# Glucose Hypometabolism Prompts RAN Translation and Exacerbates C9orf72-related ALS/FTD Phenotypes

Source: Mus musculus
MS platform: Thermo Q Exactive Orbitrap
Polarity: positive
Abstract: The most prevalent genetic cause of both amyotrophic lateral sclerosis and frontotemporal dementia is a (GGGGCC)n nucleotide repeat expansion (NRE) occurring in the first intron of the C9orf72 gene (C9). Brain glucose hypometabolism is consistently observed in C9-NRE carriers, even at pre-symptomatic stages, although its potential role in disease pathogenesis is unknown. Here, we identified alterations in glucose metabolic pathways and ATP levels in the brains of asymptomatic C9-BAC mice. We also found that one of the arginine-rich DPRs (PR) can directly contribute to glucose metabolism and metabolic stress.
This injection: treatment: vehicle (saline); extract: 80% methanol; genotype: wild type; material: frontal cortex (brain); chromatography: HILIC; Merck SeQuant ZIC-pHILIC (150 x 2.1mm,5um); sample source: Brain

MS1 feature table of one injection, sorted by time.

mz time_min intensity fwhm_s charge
145.133 5.38 7.8e4 11 -
448.073 5.38 4.7e4 9 -
174.112 5.38 4.3e4 7 -
136.055 5.40 2.6e5 10 -
138.068 5.40 6.1e4 5 -
252.158 5.40 5.8e4 14 -
204.195 5.40 5.3e4 9 -
494.017 5.40 5.1e4 12 -
180.101 5.40 4.5e4 15 -
146.018 5.40 4.4e4 59 -
441.268 5.40 4.1e4 8 -
198.127 5.40 4.0e4 16 -
130.086 5.42 3.5e5 9 -
229.154 5.42 3.3e5 13 1
276.179 5.42 1.4e5 13 -
258.108 5.42 1.1e5 12 -
112.050 5.42 1.1e5 15 -
136.070 5.42 7.6e4 12 -
316.160 5.42 6.7e4 10 -
190.107 5.42 4.7e4 6 -
371.079 5.42 4.7e4 12 -
136.044 5.42 4.0e4 7 -
669.140 5.42 3.9e4 6 -
347.148 5.44 2.8e5 11 -
129.102 5.44 8.6e4 34 -
142.159 5.44 5.2e4 34 -
180.129 5.44 5.1e4 24 -
132.076 5.44 4.2e4 23 -
256.132 5.44 3.5e4 9 -
290.267 5.44 3.4e4 18 -
683.135 5.44 3.3e4 6 -
140.081 5.44 3.2e4 15 -
182.153 5.44 3.0e4 7 -
115.069 5.46 2.9e5 5 -
166.086 5.46 1.3e5 24 -
186.123 5.46 1.2e5 66 1
187.122 5.46 9.1e4 13 -
134.096 5.46 5.2e4 26 -
168.945 5.46 5.1e4 19 -
228.195 5.46 3.5e4 12 -
163.086 5.46 3.5e4 10 -
200.127 5.46 3.2e4 6 -
181.134 5.46 3.1e4 27 -
134.059 5.46 3.1e4 6 -
75.100 5.46 3.0e4 10 -
224.185 5.46 3.0e4 10 -
250.142 5.46 2.7e4 13 -
198.148 5.46 2.6e4 8 -
126.102 5.46 2.4e4 9 -
128.953 5.48 3.1e5 38 -
266.195 5.48 2.7e5 16 1
400.242 5.48 4.9e4 23 -
211.126 5.48 4.4e4 25 -
176.139 5.48 4.3e4 13 -
125.107 5.48 3.4e4 10 -
208.169 5.48 3.2e4 14 -
188.164 5.48 3.1e4 11 -
273.165 5.48 2.8e4 10 -
119.060 5.48 2.8e4 9 -
219.174 5.48 2.7e4 17 -
186.112 5.48 2.4e4 17 -
199.107 5.48 2.3e4 18 -
196.096 5.50 4.3e5 15 1
381.161 5.50 1.9e5 8 -
178.091 5.50 4.9e4 13 -
158.043 5.50 4.4e4 10 -
253.127 5.50 3.6e4 9 -
211.180 5.50 3.4e4 17 -
187.107 5.50 2.5e4 8 -
144.927 5.52 8.5e4 29 -
126.066 5.52 6.7e4 19 -
270.153 5.52 6.0e4 13 -
371.166 5.52 4.7e4 9 -
151.130 5.52 3.9e4 15 -
239.009 5.52 3.3e4 6 -
274.163 5.52 3.2e4 13 -
684.198 5.52 3.2e4 14 -
152.081 5.52 2.5e4 13 -
249.120 5.54 3.4e5 10 1
314.090 5.54 6.3e4 16 -
208.093 5.57 3.4e4 9 -
195.148 5.57 3.2e4 41 -
155.092 5.59 1.2e5 6 -
322.909 5.59 4.8e4 26 -
140.070 5.59 2.6e4 13 -
183.148 5.59 2.4e4 31 -
197.128 5.59 2.4e4 25 -
188.127 5.61 4.5e4 15 -
180.146 5.61 3.6e4 13 -
106.049 5.61 2.5e4 12 -
230.230 5.61 2.4e4 41 -
114.060 5.63 1.4e5 16 -
199.122 5.63 1.3e5 29 -
115.086 5.63 1.1e5 18 -
179.117 5.63 6.9e4 18 -
248.163 5.63 6.3e4 41 -
104.107 5.63 4.6e4 34 -
262.980 5.63 3.7e4 8 -
110.060 5.63 3.6e4 28 -
212.148 5.63 3.4e4 26 -
94.065 5.63 3.1e4 94 -
355.171 5.63 2.8e4 12 -
438.377 5.63 2.7e4 15 -
111.091 5.63 2.5e4 31 -
206.139 5.63 2.5e4 14 -
114.071 5.65 2.6e5 14 -
114.059 5.65 1.4e5 12 -
86.071 5.65 1.1e5 16 -
217.013 5.65 5.5e4 14 -
227.139 5.65 5.3e4 12 -
271.091 5.65 5.2e4 16 -
189.138 5.65 3.5e4 39 -
246.148 5.65 3.5e4 22 -
115.050 5.65 2.7e4 36 -
98.060 5.65 2.5e4 12 -
181.096 5.65 2.4e4 45 -
175.122 5.65 2.3e4 25 -
210.133 5.67 1.1e5 16 -
148.042 5.67 7.9e4 10 -
158.029 5.67 7.7e4 12 -
146.122 5.67 4.2e4 14 -
173.116 5.67 3.5e4 21 -
283.073 5.67 3.2e4 12 -
440.069 5.67 3.1e4 13 -
164.081 5.67 3.1e4 38 -
192.101 5.67 3.0e4 35 -
249.106 5.70 4.0e5 10 1
170.096 5.70 3.8e5 23 1
177.074 5.70 2.7e5 14 1
152.021 5.70 2.6e5 13 -
155.092 5.70 2.3e5 10 -
137.051 5.70 7.0e4 14 -
203.138 5.70 6.5e4 17 -
289.046 5.70 5.7e4 10 -
219.012 5.70 3.4e4 12 -
253.060 5.70 3.4e4 10 -
118.065 5.70 3.3e4 19 -
231.144 5.70 3.2e4 16 -
208.127 5.70 2.8e4 33 -
199.056 5.70 2.6e4 8 -
203.125 5.70 2.5e4 6 -
198.184 5.70 2.5e4 13 -
213.141 5.72 1.6e5 270 -
163.123 5.72 8.8e4 30 -
254.174 5.72 8.6e4 39 -
243.144 5.72 8.5e4 10 -
258.148 5.72 5.0e4 21 -
218.050 5.72 3.9e4 13 -
123.091 5.72 3.7e4 72 -
207.158 5.72 3.7e4 58 -
180.044 5.72 3.3e4 12 -
206.117 5.72 3.0e4 8 -
242.011 5.72 2.5e4 9 -
240.032 5.72 2.3e4 10 -
147.114 5.74 5.0e4 10 -
249.138 5.74 4.8e4 31 -
114.049 5.74 4.3e4 12 -
438.072 5.74 3.2e4 13 -
114.081 5.74 2.7e4 16 -
114.085 5.74 2.7e4 10 -
354.283 5.74 2.6e4 30 -
166.072 5.76 1.8e5 18 -
87.044 5.76 6.7e4 18 -
279.130 5.76 4.8e4 12 -
114.034 5.76 3.4e4 14 -
237.195 5.76 2.4e4 22 -
104.992 5.78 9.4e4 54 -
244.931 5.78 3.0e4 18 -
157.169 5.78 2.8e4 23 -
191.117 5.80 2.6e4 17 -
207.077 5.80 2.4e4 28 -
108.068 5.83 7.1e4 75 -
266.174 5.83 2.6e4 22 -
208.096 5.85 6.7e4 17 -
225.195 5.85 2.7e4 13 -
311.021 5.87 4.7e4 18 -
188.106 5.87 4.0e4 25 -
215.117 5.87 3.4e4 31 -
119.060 5.87 3.0e4 57 -
284.170 5.87 3.0e4 9 -
159.064 5.87 2.9e4 13 -
159.099 5.87 2.8e4 19 -
153.076 5.87 2.8e4 37 -
135.055 5.87 2.5e4 31 -
391.282 5.89 3.0e5 5 1
213.159 5.89 1.3e5 5 -
366.150 5.89 1.3e5 9 -
536.163 5.89 1.3e5 8 1
136.021 5.89 1.0e5 5 -
610.182 5.89 7.7e4 6 1
228.231 5.89 6.8e4 18 -
381.161 5.89 4.0e4 6 -
117.065 5.89 3.1e4 32 -
175.111 5.89 2.9e4 26 -
235.117 5.89 2.4e4 22 -
421.057 5.91 2.1e5 12 1
146.980 5.91 1.8e5 47 -
325.152 5.91 1.1e5 9 -
275.074 5.91 7.7e4 10 -
268.088 5.91 6.5e4 19 -
